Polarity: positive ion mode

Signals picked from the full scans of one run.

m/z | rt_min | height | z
553.521 | 15.33 | 6.8e1 | -
486.384 | 15.33 | 5.2e1 | -
569.173 | 15.33 | 5.0e1 | -
537.135 | 15.33 | 4.5e1 | 1
419.316 | 15.33 | 4.3e1 | -
526.407 | 15.34 | 1.3e2 | -
424.361 | 15.34 | 9.9e1 | -
779.487 | 15.34 | 8.0e1 | -
585.464 | 15.34 | 7.7e1 | -
630.574 | 15.34 | 6.8e1 | -
555.158 | 15.34 | 6.5e1 | -
391.269 | 15.34 | 4.4e1 | -
363.286 | 15.34 | 4.3e1 | -
141.983 | 15.35 | 1.3e2 | -
533.463 | 15.35 | 1.1e2 | -
600.429 | 15.35 | 8.6e1 | -
502.417 | 15.35 | 8.5e1 | -
632.583 | 15.35 | 8.4e1 | -
612.509 | 15.35 | 7.2e1 | -
146.979 | 15.35 | 6.1e1 | -
379.292 | 15.35 | 6.1e1 | -
573.490 | 15.35 | 5.9e1 | -
617.558 | 15.35 | 5.8e1 | -
624.623 | 15.35 | 5.4e1 | 1
503.420 | 15.35 | 5.4e1 | -
672.490 | 15.35 | 5.2e1 | -
499.381 | 15.35 | 5.0e1 | -
156.989 | 15.35 | 4.9e1 | -
535.481 | 15.36 | 1.4e2 | -
470.453 | 15.36 | 1.3e2 | -
497.467 | 15.36 | 1.2e2 | -
590.542 | 15.36 | 1.2e2 | -
507.452 | 15.36 | 1.1e2 | -
438.378 | 15.36 | 1.0e2 | -
513.401 | 15.36 | 6.8e1 | -
437.355 | 15.36 | 6.0e1 | -
595.259 | 15.36 | 5.9e1 | -
595.575 | 15.36 | 5.7e1 | -
668.585 | 15.36 | 5.6e1 | -
313.237 | 15.36 | 4.2e1 | -
509.466 | 15.37 | 1.3e2 | -
539.514 | 15.37 | 8.3e1 | -
380.320 | 15.37 | 6.4e1 | -
477.393 | 15.37 | 5.8e1 | -
745.466 | 15.37 | 5.8e1 | -
442.420 | 15.37 | 5.1e1 | -
291.244 | 15.37 | 5.0e1 | -
645.590 | 15.37 | 4.3e1 | -
707.442 | 15.37 | 4.2e1 | -
336.290 | 15.37 | 4.2e1 | -
334.298 | 15.37 | 1.4e2 | -
622.596 | 15.37 | 9.8e1 | -
571.453 | 15.37 | 9.4e1 | -
476.405 | 15.37 | 9.0e1 | -
577.529 | 15.37 | 7.3e1 | -
487.357 | 15.37 | 6.5e1 | -
545.466 | 15.37 | 6.4e1 | -
411.349 | 15.37 | 5.5e1 | -
659.483 | 15.37 | 5.3e1 | -
439.378 | 15.37 | 5.0e1 | -
434.359 | 15.37 | 4.6e1 | -
186.978 | 15.38 | 1.3e2 | -
616.553 | 15.38 | 8.7e1 | -
629.474 | 15.38 | 6.5e1 | -
451.377 | 15.38 | 6.4e1 | -
453.766 | 15.38 | 5.4e1 | -
471.453 | 15.38 | 4.7e1 | -
614.485 | 15.39 | 1.6e2 | -
586.494 | 15.39 | 1.3e2 | -
702.506 | 15.39 | 8.9e1 | -
499.487 | 15.39 | 6.7e1 | -
142.990 | 15.39 | 6.6e1 | -
472.472 | 15.39 | 4.7e1 | -
716.526 | 15.39 | 4.5e1 | -
433.337 | 15.39 | 4.4e1 | -
446.356 | 15.39 | 4.1e1 | -
566.538 | 15.40 | 1.5e2 | -
540.421 | 15.40 | 8.2e1 | -
815.462 | 15.40 | 7.1e1 | 1
408.352 | 15.40 | 6.3e1 | -
676.647 | 15.40 | 5.3e1 | -
582.474 | 15.40 | 4.9e1 | -
790.565 | 15.40 | 4.7e1 | -
815.451 | 15.41 | 7.2e1 | -
450.387 | 15.41 | 7.2e1 | -
463.375 | 15.41 | 6.1e1 | -
527.516 | 15.41 | 5.7e1 | -
459.324 | 15.41 | 4.9e1 | -
494.796 | 15.41 | 4.5e1 | -
583.418 | 15.42 | 9.4e1 | -
554.428 | 15.42 | 7.5e1 | -
517.431 | 15.42 | 6.1e1 | -
501.384 | 15.42 | 5.7e1 | -
352.295 | 15.42 | 4.6e1 | -
794.506 | 15.42 | 4.5e1 | -
627.531 | 15.42 | 4.3e1 | -
415.293 | 15.42 | 4.2e1 | -
452.394 | 15.42 | 1.5e2 | -
456.431 | 15.42 | 8.2e1 | -
785.449 | 15.42 | 5.1e1 | -
411.342 | 15.42 | 4.9e1 | -
760.530 | 15.42 | 4.3e1 | -
584.462 | 15.43 | 1.4e2 | -
622.588 | 15.43 | 1.1e2 | -
493.432 | 15.43 | 1.0e2 | -
811.501 | 15.43 | 1.0e2 | 1
559.479 | 15.43 | 8.3e1 | -
401.272 | 15.43 | 7.8e1 | -
624.614 | 15.43 | 6.9e1 | 1
607.564 | 15.43 | 6.9e1 | -
425.358 | 15.43 | 6.3e1 | -
486.382 | 15.43 | 4.9e1 | -
530.448 | 15.44 | 1.2e2 | -
531.437 | 15.44 | 9.0e1 | -
642.542 | 15.44 | 8.5e1 | -
780.488 | 15.44 | 8.5e1 | -
145.955 | 15.44 | 7.1e1 | -
146.982 | 15.44 | 6.0e1 | -
603.542 | 15.44 | 6.0e1 | -
672.608 | 15.44 | 5.2e1 | -
471.464 | 15.44 | 4.7e1 | -
486.481 | 15.44 | 4.6e1 | -
503.414 | 15.45 | 6.9e1 | -
453.401 | 15.45 | 6.6e1 | -
391.281 | 15.45 | 5.8e1 | -
647.581 | 15.45 | 4.6e1 | -
785.462 | 15.45 | 4.6e1 | -
606.562 | 15.46 | 1.3e2 | -
630.563 | 15.46 | 8.5e1 | -
513.503 | 15.46 | 7.2e1 | -
366.309 | 15.46 | 7.2e1 | -
473.353 | 15.46 | 6.1e1 | -
654.570 | 15.46 | 4.5e1 | -
415.286 | 15.46 | 4.5e1 | -
335.282 | 15.47 | 1.1e2 | -
596.592 | 15.47 | 7.9e1 | -
543.436 | 15.47 | 6.4e1 | -
674.617 | 15.47 | 5.5e1 | 1
317.277 | 15.47 | 5.1e1 | -
514.517 | 15.47 | 4.6e1 | -
433.329 | 15.47 | 4.3e1 | -
678.234 | 15.47 | 4.2e1 | -
473.344 | 15.48 | 6.7e1 | -
457.337 | 15.48 | 6.0e1 | -
670.577 | 15.48 | 5.9e1 | -
409.346 | 15.48 | 5.0e1 | -
428.403 | 15.48 | 4.4e1 | -
528.407 | 15.48 | 1.5e2 | -
556.450 | 15.48 | 1.4e2 | -
551.514 | 15.48 | 1.2e2 | -
559.471 | 15.48 | 8.1e1 | -
676.638 | 15.48 | 6.0e1 | -
635.603 | 15.48 | 5.8e1 | -
489.404 | 15.48 | 5.7e1 | -
499.374 | 15.48 | 5.7e1 | -
455.423 | 15.48 | 4.9e1 | -
243.880 | 15.49 | 1.4e2 | 1
476.398 | 15.49 | 8.9e1 | -
411.349 | 15.49 | 7.1e1 | -
462.388 | 15.49 | 6.8e1 | -
422.361 | 15.49 | 6.7e1 | -
650.624 | 15.49 | 6.4e1 | -
463.382 | 15.49 | 6.4e1 | -
443.317 | 15.49 | 6.3e1 | -
500.496 | 15.49 | 5.4e1 | -
568.442 | 15.49 | 4.7e1 | -
419.313 | 15.49 | 4.6e1 | -
397.324 | 15.49 | 4.5e1 | -
572.493 | 15.50 | 1.2e2 | -
586.500 | 15.50 | 1.1e2 | -
497.464 | 15.50 | 1.1e2 | -
565.518 | 15.50 | 1.0e2 | -
498.374 | 15.50 | 9.4e1 | -
513.494 | 15.50 | 8.0e1 | -
146.978 | 15.50 | 5.5e1 | -
555.545 | 15.50 | 5.5e1 | -
541.413 | 15.50 | 5.0e1 | -
584.472 | 15.51 | 1.2e2 | -
614.455 | 15.51 | 1.2e2 | -
453.394 | 15.51 | 7.8e1 | -
456.439 | 15.51 | 7.7e1 | -
605.559 | 15.51 | 7.0e1 | -
664.638 | 15.51 | 7.0e1 | -
434.349 | 15.51 | 5.6e1 | -
658.603 | 15.51 | 5.4e1 | -
528.531 | 15.51 | 4.7e1 | -
561.491 | 15.52 | 1.1e2 | -
271.267 | 15.52 | 1.0e2 | -
610.594 | 15.52 | 8.8e1 | -
502.410 | 15.52 | 8.0e1 | -
145.954 | 15.52 | 7.5e1 | -
540.423 | 15.52 | 7.3e1 | -
672.598 | 15.52 | 5.1e1 | -
649.608 | 15.52 | 4.9e1 | -
569.442 | 15.52 | 4.7e1 | -
668.578 | 15.52 | 4.2e1 | -
558.480 | 15.53 | 1.4e2 | -
526.413 | 15.53 | 1.1e2 | -
445.312 | 15.53 | 8.4e1 | -
527.509 | 15.53 | 7.4e1 | -
